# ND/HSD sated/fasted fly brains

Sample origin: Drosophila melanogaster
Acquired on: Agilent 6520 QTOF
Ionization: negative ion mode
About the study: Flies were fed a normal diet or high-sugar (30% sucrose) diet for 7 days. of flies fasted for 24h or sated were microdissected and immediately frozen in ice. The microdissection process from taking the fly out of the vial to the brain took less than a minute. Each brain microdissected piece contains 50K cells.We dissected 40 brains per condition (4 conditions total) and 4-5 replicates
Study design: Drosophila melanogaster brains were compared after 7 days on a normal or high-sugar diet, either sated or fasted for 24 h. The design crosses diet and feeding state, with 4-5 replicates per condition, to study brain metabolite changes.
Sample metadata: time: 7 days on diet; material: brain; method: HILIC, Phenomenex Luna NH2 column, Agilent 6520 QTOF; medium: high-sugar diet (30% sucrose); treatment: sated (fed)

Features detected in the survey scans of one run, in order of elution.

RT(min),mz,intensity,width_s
27.36,693.449,9.9e2,12
27.38,925.070,1.6e3,10
27.38,669.448,1.3e3,13
27.38,925.406,1.2e3,7
27.38,825.402,1.1e3,8
27.38,581.807,8.3e2,6
27.39,924.736,3.4e3,11
27.39,923.732,3.3e3,10
27.39,253.020,1.2e3,53
27.39,120.038,8.5e2,22
27.39,645.445,7.5e2,4
27.41,281.248,2.0e3,8
27.41,196.904,1.8e3,23
27.41,773.437,1.6e3,13
27.41,929.397,1.2e3,13
27.41,825.411,9.3e2,9
27.43,851.419,2.9e3,12
27.43,775.454,2.0e3,9
27.43,827.419,1.8e3,11
27.43,491.800,8.0e2,40
27.44,671.463,2.1e3,11
27.44,931.411,1.5e3,13
27.44,933.076,1.4e3,11
27.44,285.047,1.2e3,44
27.46,934.419,1.4e3,14
27.46,1009.389,9.8e2,10
27.46,265.147,9.7e2,14
27.46,227.201,9.6e2,15
27.46,597.801,7.7e2,14
27.46,751.456,7.5e2,10
27.48,855.449,2.5e3,14
27.48,198.953,1.1e3,43
27.48,59.015,8.7e2,21
27.49,699.494,2.8e3,11
27.49,380.905,2.4e3,293
27.49,673.478,1.8e3,12
27.49,644.500,1.1e3,8
27.49,777.472,1.1e3,12
27.49,293.177,1.1e3,15
27.49,285.097,1.0e3,38
27.49,272.879,9.8e2,11
27.49,637.786,8.7e2,119
27.49,784.509,8.4e2,13
27.49,907.412,7.6e2,9
27.51,829.432,1.8e3,12
27.51,314.901,1.4e3,58
27.51,501.834,1.2e3,5
27.51,116.997,9.7e2,34
27.51,313.908,8.5e2,17
27.51,247.050,7.7e2,8
27.53,856.452,1.2e3,14
27.53,516.804,1.2e3,16
27.53,614.782,8.1e2,51
27.54,594.776,2.1e3,116
27.54,364.889,1.8e3,93
27.54,213.012,1.4e3,13
27.54,631.255,1.3e3,9
27.54,233.044,1.2e3,21
27.54,672.753,7.8e2,22
27.56,457.832,3.2e3,365
27.56,458.830,2.3e3,150
27.56,475.297,1.6e3,12
27.56,434.968,7.5e2,67
27.58,459.825,8.4e2,10
27.59,283.264,2.0e3,28
27.59,560.805,1.2e3,92
27.59,212.917,1.2e3,10
27.59,176.981,8.6e2,12
27.59,209.066,7.5e2,41
27.61,171.139,1.2e3,45
27.61,168.963,1.0e3,15
27.63,399.862,2.0e3,224
27.64,742.537,1.0e3,16
27.64,177.040,9.5e2,24
27.68,612.786,1.5e3,155
27.69,214.913,2.4e3,107
27.69,287.912,1.6e3,71
27.69,516.795,1.1e3,9
27.69,312.983,8.9e2,49
27.71,536.807,2.9e3,412
27.71,247.046,9.0e2,8
27.71,319.889,8.2e2,8
27.73,501.839,1.3e3,122
27.73,416.269,8.8e2,38
27.73,551.815,7.8e2,26
27.73,728.556,7.8e2,32
27.74,596.804,1.1e3,12
27.74,293.175,8.5e2,21
27.74,252.922,8.1e2,27
27.76,983.998,8.2e2,51
27.78,640.785,8.3e2,36
27.81,270.881,2.7e3,37
27.81,330.913,1.6e3,60
27.81,596.816,1.2e3,9
27.83,630.796,9.0e2,43
27.83,225.512,7.9e2,12
27.84,477.839,2.0e3,332
27.84,313.905,1.0e3,29
27.84,198.955,1.0e3,19
27.84,432.834,9.5e2,37
27.86,366.887,1.0e3,85
27.86,516.802,8.7e2,4
27.88,550.762,8.2e2,10
27.88,193.054,7.6e2,41
27.89,199.171,8.9e2,90
27.91,291.088,1.3e3,25
27.91,177.040,1.0e3,52
27.93,275.880,8.8e2,68
27.93,700.798,8.2e2,28
27.98,233.043,1.2e3,36
27.98,120.040,1.2e3,9
27.99,797.451,9.3e2,55
28.01,339.897,1.4e3,73
28.01,313.903,9.3e2,7
28.03,155.060,1.1e3,47
28.03,116.999,1.0e3,14
28.03,466.228,7.8e2,10
28.04,502.834,1.1e3,8
28.06,270.932,9.3e2,18
28.06,655.798,8.6e2,9
28.08,194.937,2.7e3,7
28.08,710.473,2.0e3,172
28.08,595.780,1.0e3,39
28.08,254.904,1.0e3,8
28.08,797.957,8.7e2,37
28.09,724.485,1.8e3,106
28.09,697.969,9.1e2,37
28.13,413.825,1.7e3,26
28.13,810.461,1.1e3,42
28.13,798.457,7.7e2,20
28.14,935.470,2.8e3,13
28.14,723.480,2.2e3,182
28.14,254.909,1.1e3,9
28.16,711.478,1.3e3,46
28.16,195.034,7.6e2,32
28.18,455.835,2.0e3,274
28.18,470.246,8.3e2,4
28.18,478.833,8.0e2,7
28.19,253.019,1.1e3,72
28.19,655.792,1.1e3,106
28.19,129.093,8.6e2,44
28.19,198.954,8.1e2,35
28.21,911.468,1.6e3,19
28.21,209.934,1.2e3,46
28.21,594.216,7.9e2,15
28.23,455.231,2.9e3,18
28.23,507.229,1.3e3,15
28.23,276.931,9.7e2,51
28.23,247.046,9.1e2,15
28.23,613.785,7.8e2,97
28.24,546.219,1.3e3,18
28.24,254.905,1.2e3,10
28.24,516.803,8.5e2,14
28.24,176.979,7.9e2,18
28.26,225.011,1.3e3,12
28.26,538.803,8.2e2,16
28.28,555.225,8.1e2,21
28.29,279.233,1.1e3,33
28.29,502.839,8.2e2,22
28.31,314.899,1.2e3,9
28.31,811.459,9.9e2,14
28.31,312.977,7.5e2,10
28.33,499.842,1.5e3,94
28.33,233.045,1.4e3,25
28.33,682.789,1.0e3,84
28.33,281.248,8.3e2,32
28.33,658.791,7.9e2,41
28.34,913.485,2.2e3,26
28.34,196.905,1.6e3,35
28.34,168.964,8.0e2,45
28.36,443.228,1.0e3,17
28.38,166.026,7.6e2,10
28.39,416.874,1.6e3,90
28.39,596.805,1.2e3,57
28.39,194.903,9.9e2,6
28.39,724.988,9.0e2,32
28.39,313.906,8.3e2,100
28.39,961.477,8.3e2,22
28.41,196.907,1.6e3,20
28.41,114.926,1.2e3,13
28.41,291.086,1.1e3,30
28.43,456.741,2.2e3,25
28.43,547.224,1.4e3,25
28.43,138.938,1.4e3,67
28.43,556.233,8.5e2,19
28.44,330.918,1.3e3,6
28.44,639.780,8.8e2,61
28.44,508.738,7.8e2,26
28.44,271.881,7.6e2,7
28.46,941.510,1.9e3,41
28.46,272.882,8.7e2,35
28.48,914.488,1.1e3,29
28.49,166.022,7.6e2,16
28.51,254.905,1.3e3,69
28.53,508.233,1.2e3,25
28.54,311.907,1.4e3,7
28.54,150.937,1.3e3,12
28.54,285.099,1.3e3,64
28.56,143.108,2.0e3,266
28.56,553.818,1.2e3,84
